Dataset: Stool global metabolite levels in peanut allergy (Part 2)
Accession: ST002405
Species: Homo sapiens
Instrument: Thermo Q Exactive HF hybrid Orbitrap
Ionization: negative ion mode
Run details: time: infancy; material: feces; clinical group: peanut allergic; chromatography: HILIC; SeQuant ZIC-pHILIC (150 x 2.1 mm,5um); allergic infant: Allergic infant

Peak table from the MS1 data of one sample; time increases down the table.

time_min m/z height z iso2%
2.99 618.3108 6.1e4 - -
2.99 299.6300 5.7e4 - -
2.99 286.1416 5.5e4 - -
2.99 299.1414 5.2e4 - -
2.99 124.0008 5.1e4 - -
2.99 544.2669 5.0e4 - -
3.02 352.1455 2.4e5 2 -
3.02 300.3515 2.2e5 - -
3.02 298.1249 1.8e5 - -
3.02 415.2162 1.6e5 - -
3.02 299.9981 1.6e5 - -
3.02 276.1567 1.4e5 - -
3.02 423.0030 1.3e5 - -
3.02 256.6429 1.2e5 - -
3.02 299.2017 1.1e5 - -
3.02 256.1309 9.3e4 - -
3.02 96.9581 8.3e4 - -
3.02 485.2215 7.3e4 - -
3.02 244.1013 7.2e4 - -
3.02 587.3266 7.1e4 - -
3.02 290.1358 6.7e4 - -
3.02 298.1511 6.5e4 - -
3.02 238.1435 6.4e4 - -
3.05 455.2477 1.7e5 - -
3.05 228.1177 1.3e5 - -
3.05 319.1914 1.3e5 - -
3.05 451.2159 1.0e5 - -
3.05 470.2582 9.6e4 - -
3.05 311.2229 9.6e4 - -
3.05 293.1594 7.7e4 - -
3.05 243.1329 6.7e4 - -
3.05 276.1387 6.2e4 - -
3.05 477.3221 5.6e4 - -
3.05 208.0937 5.0e4 - -
3.08 545.2792 3.1e5 1 -
3.08 261.1148 3.0e5 2 -
3.08 300.6377 2.6e5 - -
3.08 303.1089 2.3e5 - -
3.08 385.1681 2.1e5 - -
3.08 284.1542 1.8e5 - -
3.08 515.2689 1.7e5 - -
3.08 298.1448 1.3e5 - -
3.08 543.2634 1.2e5 - -
3.08 212.0780 1.1e5 - -
3.08 365.0795 8.4e4 - -
3.08 246.1443 7.3e4 - -
3.08 169.1228 7.3e4 - -
3.08 239.1652 5.7e4 - -
3.08 192.0803 5.6e4 - -
3.08 286.0913 5.1e4 - -
3.08 187.1335 4.7e4 - -
3.10 232.0772 3.5e5 2 -
3.10 256.1407 3.1e5 - -
3.10 335.1866 2.8e5 1 -
3.10 226.0519 2.4e5 - -
3.10 232.1120 2.3e5 2 -
3.10 283.1461 2.1e5 2 -
3.10 307.1187 1.9e5 - -
3.10 305.1757 1.9e5 - -
3.10 324.2177 1.3e5 - -
3.10 303.0907 1.3e5 - -
3.10 413.1640 1.2e5 - -
3.10 214.0838 1.0e5 - -
3.10 114.9353 8.8e4 - -
3.10 552.3327 6.9e4 - -
3.10 518.3491 5.1e4 - -
3.10 235.0990 4.8e4 - -
3.10 285.2072 4.6e4 - -
3.10 261.0803 4.3e4 - -
3.14 204.5964 2.8e5 2 -
3.14 344.1568 1.2e5 - -
3.14 328.1569 1.2e5 2 -
3.14 432.2294 1.2e5 - -
3.14 247.1176 1.1e5 - -
3.14 255.1154 8.5e4 - -
3.14 410.2006 8.5e4 - -
3.14 246.0047 6.9e4 - -
3.14 291.1604 6.7e4 - -
3.14 507.3325 4.6e4 - -
3.14 559.2581 4.6e4 - -
3.14 373.2745 4.6e4 - -
3.14 74.9896 4.3e4 - -
3.17 304.1168 3.3e5 2 -
3.17 275.1488 3.1e5 2 -
3.17 427.2158 3.0e5 - -
3.17 284.6515 2.6e5 2 -
3.17 487.2371 1.8e5 - -
3.17 287.6120 1.7e5 2 -
3.17 165.0403 1.5e5 - -
3.17 219.1043 1.5e5 - -
3.17 264.1202 1.5e5 - -
3.17 214.1020 1.1e5 - -
3.17 242.1252 1.1e5 - -
3.17 305.1067 1.0e5 - -
3.17 319.1566 9.4e4 - -
3.17 261.1784 8.6e4 - -
3.17 284.0214 8.6e4 - -
3.17 315.6415 8.1e4 - -
3.17 205.6042 8.0e4 - -
3.17 553.3375 6.6e4 - -
